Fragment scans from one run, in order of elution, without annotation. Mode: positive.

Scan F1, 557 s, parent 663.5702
strong (>30%): 383.331 495.262 551.326 607.383 663.573
medium (5-30%): 381.312 383.137 439.204 645.660

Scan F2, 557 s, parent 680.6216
strong (>30%): 680.618
medium (5-30%): 607.388 662.670 663.451
weak (<5%): 264.268 265.271 292.300 293.301 365.319 383.328 439.203 495.263 551.326 644.656

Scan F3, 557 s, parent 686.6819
strong (>30%): 391.283 686.679
medium (5-30%): 149.022 279.158 292.300 320.332 668.667
weak (<5%): 167.033 205.088 261.157 338.336 369.359 383.326 387.358 651.607 656.659 669.576

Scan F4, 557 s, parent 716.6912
strong (>30%): 699.595 716.686
medium (5-30%): 59.064 341.313 367.349 383.341 575.477 575.509 601.529 681.561
weak (<5%): 243.209 265.242 267.256 302.297 331.265 356.977 367.330 384.342 399.305 399.324 411.381 639.620 699.419 699.562

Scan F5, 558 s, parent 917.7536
strong (>30%): 882.760
medium (5-30%): 575.500 576.504 599.500 600.506 601.514 602.519 604.535 628.535 864.746 900.770

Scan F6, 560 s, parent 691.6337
strong (>30%): 301.140 413.265
medium (5-30%): 383.330 385.341 409.381
weak (<5%): 384.338

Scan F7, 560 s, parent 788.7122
strong (>30%): 184.073 491.407 517.423 519.438 545.454 547.470 573.483
medium (5-30%): 311.255 489.393 493.417 506.456 508.473 534.489 601.519 771.648
weak (<5%): 518.430 532.468 571.469 786.151

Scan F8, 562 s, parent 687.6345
strong (>30%): 687.626
medium (5-30%): 149.022 387.364 388.366 391.287 392.288
weak (<5%): 150.029 167.033 205.087 206.091 261.143 279.156 280.161 338.344 368.337 369.349 370.351 409.323 652.607 670.627

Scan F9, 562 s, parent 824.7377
strong (>30%): 551.473 806.727 824.730
medium (5-30%): 264.268 537.475 577.515 807.708
weak (<5%): 502.498 525.420 549.489 550.489 552.502 565.464 565.495 579.508 765.567

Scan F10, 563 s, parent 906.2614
strong (>30%): 906.255
medium (5-30%): 341.017 355.068 429.088 603.530 870.765
weak (<5%): 59.064 207.035 221.086 281.051 295.104 339.291 369.123 400.979 415.033 564.514 573.482 575.497 577.502 587.502 588.503 589.506 589.537 591.509 601.513 604.524 606.508 617.537 651.160 852.725 871.743 871.775 888.758 889.252 889.734 889.776

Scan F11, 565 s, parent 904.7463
strong (>30%): 587.501 603.532 605.518 869.757 887.770
medium (5-30%): 339.290 563.502 575.503 577.516 589.517 591.531 601.518 604.532 607.527 615.534 617.531 619.534 629.545 631.541 633.541 851.747
weak (<5%): 628.539

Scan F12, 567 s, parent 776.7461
strong (>30%): 477.392 479.408 505.424 507.441 522.523 533.458 540.528 758.735
medium (5-30%): 256.264 266.284 284.296 491.409 493.423 494.492 504.515 512.504 519.441 520.506 521.452 531.441 535.471 538.516 545.453 547.471 559.470 561.486 573.486 575.505 589.518 601.516 603.534 759.647
weak (<5%): 587.498 741.662

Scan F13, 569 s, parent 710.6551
strong (>30%): 675.627 710.647
medium (5-30%): 325.272 339.287 367.335 368.341 369.344 383.331 385.342 386.351 425.394 439.413
weak (<5%): 311.256 365.322 411.369 411.389 692.616 693.589 693.611

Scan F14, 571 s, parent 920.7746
strong (>30%): 603.531 885.781
medium (5-30%): 575.500 601.518 602.521 604.537 605.539 621.537 631.559 867.768 903.794

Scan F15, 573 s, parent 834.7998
strong (>30%): 534.488 535.489 547.471 549.487 575.501 817.742
medium (5-30%): 88.113 521.455 551.499 563.470 577.517 603.529

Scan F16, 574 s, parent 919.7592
strong (>30%): 602.521 604.535 884.776
medium (5-30%): 576.505 578.518 601.519 603.534 619.525 620.530 629.548 630.551 866.763 902.784
weak (<5%): 575.500 577.514

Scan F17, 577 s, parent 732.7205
strong (>30%): 184.073 714.711 732.721
medium (5-30%): 346.349 348.363 369.352 696.699 715.598
weak (<5%): 347.259

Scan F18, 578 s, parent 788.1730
strong (>30%): 184.073 519.440
medium (5-30%): 515.410 517.423 521.458 543.440 545.457 547.470 549.489
weak (<5%): 603.534 771.664

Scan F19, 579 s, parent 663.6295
strong (>30%): 439.204 495.264 551.327 607.391
medium (5-30%): 383.141 663.620
weak (<5%): 327.076

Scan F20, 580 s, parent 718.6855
strong (>30%): 383.330 384.335 718.678
medium (5-30%): 577.509 577.530 603.524 701.519 701.654
weak (<5%): 184.081 231.210 367.335 369.353

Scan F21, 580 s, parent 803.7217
strong (>30%): 534.457 548.469 785.757
medium (5-30%): 264.268 265.271 413.264 502.496 503.499 506.425 522.527 523.525 531.435 532.442 533.455 536.476 546.454 547.469 560.474 562.490 574.489 576.508 786.670
weak (<5%): 494.434 504.417 505.430 518.427 545.460 550.491 561.492

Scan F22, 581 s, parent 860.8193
strong (>30%): 549.488 575.503 577.519 843.706
medium (5-30%): 88.113 313.270 339.288 547.469 561.455 573.485 587.466 825.693
weak (<5%): 589.482

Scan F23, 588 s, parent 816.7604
strong (>30%): 519.439 545.454 547.469 573.485 575.501
medium (5-30%): 311.258 493.424 517.424 521.454 543.440 549.487 571.470 799.680
weak (<5%): 237.221 599.501 601.517 781.668

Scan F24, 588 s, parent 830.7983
strong (>30%): 533.456 545.455 547.471 559.471 561.486 573.486 587.502 813.696
medium (5-30%): 311.258 507.440 519.438 522.524 531.440 535.469 548.538 566.549 571.470 575.502 589.517 599.499 601.519 795.684 812.782

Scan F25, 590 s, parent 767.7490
strong (>30%): 493.425 494.428 495.440 496.442 521.456 522.459 524.475 550.490
medium (5-30%): 467.409 468.413 523.470 549.487 552.505 577.518 578.521
weak (<5%): 750.667

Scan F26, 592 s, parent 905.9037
strong (>30%): 604.533 823.676 905.904
medium (5-30%): 102.127 559.471 560.474 577.516 578.516 590.514 602.527 603.525 605.504 605.547 606.522 847.675 888.753
weak (<5%): 88.111 339.290 564.511 576.516 603.549 650.533 870.761

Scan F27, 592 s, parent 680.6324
strong (>30%): 607.388 663.450
medium (5-30%): 409.384 439.199 495.266 551.325 680.631

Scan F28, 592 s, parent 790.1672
strong (>30%): 519.439 521.458 549.485
medium (5-30%): 184.072 491.417 493.426 517.422 523.442 545.440 545.469 547.462 547.484 551.509 575.516 577.517 605.531 605.558 649.502 772.670 773.666
weak (<5%): 185.086 263.250 523.469

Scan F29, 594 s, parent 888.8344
strong (>30%): 88.113 575.502 603.533
medium (5-30%): 339.288 577.516 589.480 601.517 871.735

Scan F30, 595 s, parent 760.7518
strong (>30%): 184.073 742.739
medium (5-30%): 374.382 376.396 724.732 760.746

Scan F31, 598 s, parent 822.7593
strong (>30%): 523.456 548.472 549.474 550.481 551.487 552.497 577.508 578.508 579.518
medium (5-30%): 313.269 520.441 521.446 522.448 524.462 524.486 525.466 547.466 553.499 575.498 576.504 805.705 805.735
weak (<5%): 580.511 606.543 607.544

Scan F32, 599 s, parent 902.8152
strong (>30%): 902.807
medium (5-30%): 88.114 102.128 603.532
weak (<5%): 563.492 575.493 577.512 589.519 591.525 601.515 629.500 885.666 885.784

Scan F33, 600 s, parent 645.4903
strong (>30%): 645.485
medium (5-30%): 197.079
weak (<5%): 95.087 135.115 149.030 154.066 163.152 189.163 198.080 251.181 263.132 325.298 339.295 341.311 461.421 509.359 549.376 613.476 627.463 628.458

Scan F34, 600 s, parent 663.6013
strong (>30%): 381.349 439.201 495.262 551.325 607.391 663.606
medium (5-30%): 327.077 383.143
weak (<5%): 495.214

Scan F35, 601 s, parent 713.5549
strong (>30%): 368.341 713.549
medium (5-30%): 197.081 367.335 439.419
weak (<5%): 149.131 217.194 271.238 313.294 385.342 440.416 440.437 565.431 678.647

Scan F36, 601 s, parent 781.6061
strong (>30%): 507.440 508.442 510.460 522.460 524.475 536.477 537.488 538.490 550.493 552.507 781.601
medium (5-30%): 197.082 481.426 482.426 494.431 495.443 496.442 509.459 521.454 523.470 535.472 549.486 551.511 564.509 566.527 578.523
weak (<5%): 565.522

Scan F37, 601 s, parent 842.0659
strong (>30%): 535.469 535.487 545.454 547.479 553.500 573.490 575.504 577.526
medium (5-30%): 88.112 89.122 184.073 233.190 311.263 313.271 507.426 509.447 533.457 541.508 543.442 547.450 549.503 550.487 551.495 554.532 559.466 563.498 563.526 569.454 569.492 571.462 571.491 575.478 575.526 599.497 603.548 825.688

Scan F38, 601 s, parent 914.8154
strong (>30%): 914.806
medium (5-30%): 88.113 603.534 897.750
weak (<5%): 339.288 549.483 575.500 577.520 601.514 615.492 627.534 629.549 879.741

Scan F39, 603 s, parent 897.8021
strong (>30%): 574.488 598.490 599.501 600.505 626.521 880.744
medium (5-30%): 311.258 547.470 548.473 550.489 551.490 552.494 572.471 573.485 575.500 576.503 597.486 601.516 602.520 604.536 624.499 625.514 627.533 628.533 862.732
weak (<5%): 337.272 339.288 549.485

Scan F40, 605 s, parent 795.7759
strong (>30%): 496.443 521.455 522.458 523.470 524.473 549.485 550.489 578.521
medium (5-30%): 495.439 551.500 552.505 577.517 778.696

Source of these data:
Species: Homo sapiens
Run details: dose: 200 uM; strain: HuH-7_Lok; material: cells; method: positive mode QTOF; genotype: mock; medium: delipidated serum DMEM; treatment: BSA-oleic acid; time: 24 hours
Data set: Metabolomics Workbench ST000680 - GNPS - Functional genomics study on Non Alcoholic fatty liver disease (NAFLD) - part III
